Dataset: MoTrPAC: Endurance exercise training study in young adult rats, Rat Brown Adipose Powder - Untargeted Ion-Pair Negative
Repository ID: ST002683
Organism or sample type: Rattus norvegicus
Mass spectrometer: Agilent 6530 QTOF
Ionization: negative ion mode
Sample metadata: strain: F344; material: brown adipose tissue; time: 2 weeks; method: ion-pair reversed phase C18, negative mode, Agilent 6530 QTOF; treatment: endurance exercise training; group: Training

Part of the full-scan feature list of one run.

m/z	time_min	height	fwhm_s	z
838.061	13.50	2.3e3	37	-
796.047	13.50	2.2e3	21	-
757.041	13.51	5.4e3	48	-
645.030	13.51	5.4e3	61	-
785.048	13.51	4.9e3	48	-
653.035	13.51	4.7e3	15	-
777.041	13.51	4.7e3	38	-
621.024	13.51	4.6e3	19	-
781.047	13.51	4.1e3	29	-
801.051	13.51	4.0e3	29	1
642.040	13.51	3.4e3	39	-
825.054	13.51	3.3e3	30	-
487.010	13.51	3.3e3	12	-
863.066	13.51	3.2e3	23	-
511.009	13.51	3.1e3	17	-
503.007	13.51	2.9e3	27	-
439.003	13.51	2.7e3	5	-
877.057	13.51	2.4e3	55	1
871.058	13.51	2.3e3	30	-
592.034	13.51	2.3e3	48	-
608.037	13.51	2.2e3	15	-
679.037	13.53	6.1e3	44	-
605.018	13.53	5.2e3	31	1
719.041	13.53	5.2e3	31	1
821.048	13.53	3.9e3	47	-
533.008	13.53	3.5e3	23	-
728.042	13.53	3.4e3	35	-
839.059	13.53	3.3e3	20	-
628.034	13.53	3.3e3	38	-
541.007	13.53	3.3e3	20	-
684.038	13.53	3.2e3	45	-
557.014	13.53	3.2e3	14	-
531.014	13.53	3.1e3	10	-
648.036	13.53	3.1e3	41	-
843.054	13.53	3.0e3	54	-
774.047	13.53	2.6e3	16	-
668.034	13.53	2.6e3	37	-
804.056	13.53	2.6e3	35	-
808.056	13.53	2.4e3	32	-
464.301	13.55	1.1e4	6	1
709.035	13.55	5.7e3	63	1
759.040	13.55	5.7e3	47	-
691.036	13.55	5.4e3	55	1
629.030	13.55	5.2e3	62	-
751.041	13.55	5.1e3	36	-
783.051	13.55	5.0e3	51	-
673.033	13.55	4.7e3	44	-
577.022	13.55	4.4e3	19	1
799.048	13.55	4.2e3	50	-
571.014	13.55	3.7e3	28	-
716.045	13.55	3.4e3	40	-
517.012	13.55	3.2e3	16	1
678.039	13.55	3.2e3	41	-
638.031	13.55	3.0e3	15	-
744.049	13.55	2.9e3	29	-
794.057	13.55	2.8e3	30	-
620.027	13.55	2.6e3	13	-
527.009	13.55	2.5e3	19	-
889.188	13.55	2.2e3	4	-
475.005	13.55	2.2e3	12	-
636.045	13.55	2.2e3	7	-
576.026	13.55	2.2e3	14	-
733.038	13.56	6.1e3	41	-
669.025	13.56	6.0e3	26	-
697.037	13.56	5.9e3	42	1
779.046	13.56	5.5e3	42	-
755.043	13.56	5.2e3	52	-
795.045	13.56	4.9e3	32	1
787.046	13.56	4.6e3	46	1
635.021	13.56	4.5e3	26	-
819.049	13.56	3.7e3	48	-
603.020	13.56	3.6e3	17	-
835.054	13.56	3.4e3	28	-
676.044	13.56	2.9e3	26	-
650.035	13.56	2.7e3	8	-
774.055	13.56	2.7e3	11	-
782.055	13.56	2.3e3	38	-
602.023	13.56	2.2e3	25	-
747.042	13.58	6.0e3	44	-
765.043	13.58	5.7e3	38	-
725.038	13.58	5.5e3	47	1
775.043	13.58	5.3e3	42	-
735.041	13.58	5.2e3	48	-
713.033	13.58	5.2e3	44	1
591.018	13.58	3.8e3	18	-
708.043	13.58	3.3e3	45	-
768.054	13.58	2.9e3	13	-
718.047	13.58	2.8e3	30	-
790.049	13.58	2.7e3	38	-
806.055	13.58	2.6e3	36	-
824.057	13.58	2.6e3	28	-
600.020	13.58	2.5e3	18	-
750.049	13.58	2.4e3	52	-
493.006	13.58	2.4e3	7	-
469.006	13.58	2.3e3	12	-
481.003	13.58	2.2e3	8	-
447.134	13.60	6.4e3	5	-
701.034	13.60	5.8e3	49	1
632.028	13.60	3.4e3	49	-
690.045	13.60	3.3e3	38	-
614.026	13.60	3.1e3	14	-
682.029	13.60	3.0e3	26	-
869.061	13.60	2.9e3	56	1
786.055	13.60	2.6e3	44	-
814.059	13.60	2.4e3	40	-
721.039	13.61	5.2e3	56	1
719.030	13.61	5.2e3	24	-
791.045	13.61	4.7e3	50	-
699.033	13.61	4.6e3	24	-
763.040	13.61	4.4e3	35	-
611.025	13.61	4.3e3	15	1
685.029	13.61	4.2e3	22	1
817.058	13.61	3.8e3	16	-
827.055	13.61	3.6e3	20	-
760.049	13.61	3.3e3	24	-
630.035	13.61	3.0e3	5	-
670.036	13.61	2.8e3	41	-
810.059	13.61	2.6e3	24	-
467.012	13.61	2.2e3	9	-
745.035	13.63	5.3e3	53	1
634.028	13.63	3.1e3	15	-
756.052	13.63	2.9e3	30	-
758.050	13.63	2.9e3	24	-
704.046	13.63	2.8e3	22	-
650.029	13.63	2.6e3	12	-
648.027	13.63	2.6e3	22	-
640.036	13.63	2.4e3	18	-
812.040	13.63	2.3e3	16	-
664.355	13.63	2.1e3	6	-
448.173	13.65	9.1e3	5	-
695.033	13.65	5.5e3	55	1
789.051	13.65	4.2e3	20	-
445.199	13.65	4.0e3	4	-
473.269	13.65	3.4e3	5	-
712.044	13.65	3.2e3	34	-
545.010	13.65	3.2e3	9	-
748.049	13.65	3.1e3	28	-
780.053	13.65	3.0e3	42	-
734.046	13.65	3.0e3	39	-
754.049	13.65	3.0e3	16	-
616.034	13.65	2.9e3	51	-
519.008	13.65	2.8e3	15	-
834.058	13.65	2.6e3	37	-
802.056	13.65	2.6e3	49	-
832.067	13.65	2.6e3	14	-
800.051	13.65	2.3e3	8	-
743.038	13.66	6.3e3	45	-
739.040	13.66	4.8e3	53	-
430.291	13.66	3.6e3	6	-
694.041	13.66	3.6e3	42	-
742.047	13.66	3.4e3	51	-
688.041	13.66	3.3e3	45	-
672.045	13.66	3.1e3	9	-
662.035	13.66	3.0e3	42	-
762.051	13.66	3.0e3	30	-
656.047	13.66	2.9e3	26	-
792.050	13.66	2.9e3	47	-
676.039	13.66	2.7e3	23	-
654.039	13.66	2.6e3	31	-
610.031	13.66	2.3e3	16	-
636.029	13.66	2.2e3	17	-
996.741	13.68	9.7e3	44	-
362.158	13.68	6.6e3	5	-
1166.696	13.68	5.9e3	53	-
637.019	13.68	4.6e3	10	-
667.023	13.68	4.4e3	14	-
664.031	13.68	3.4e3	31	-
776.048	13.68	3.2e3	23	-
736.050	13.68	2.8e3	29	-
800.056	13.68	2.8e3	50	-
616.024	13.68	2.7e3	17	-
778.047	13.68	2.7e3	48	-
832.054	13.68	2.3e3	15	-
798.056	13.68	2.2e3	8	-
601.019	13.70	4.5e3	12	-
359.185	13.70	4.0e3	4	-
613.018	13.70	3.4e3	13	-
766.057	13.70	2.6e3	24	-
391.288	13.70	2.6e3	31	-
630.029	13.70	2.3e3	14	-
1081.718	13.71	7.3e3	51	-
655.021	13.71	4.4e3	23	-
710.046	13.71	3.4e3	17	-
730.049	13.71	3.0e3	39	-
620.038	13.71	2.8e3	8	-
531.009	13.71	2.7e3	9	-
854.058	13.71	2.5e3	43	-
615.018	13.73	4.1e3	18	-
717.033	13.73	3.5e3	9	-
724.046	13.73	3.2e3	39	-
764.045	13.73	3.0e3	24	-
772.052	13.73	2.7e3	44	-
638.025	13.73	2.2e3	7	-
537.343	13.75	1.0e4	5	1
740.047	13.75	3.1e3	47	-
551.008	13.75	2.8e3	15	-
754.055	13.75	2.5e3	16	-
822.050	13.75	2.5e3	15	-
804.067	13.75	2.3e3	7	-
918.228	13.75	2.3e3	10	-
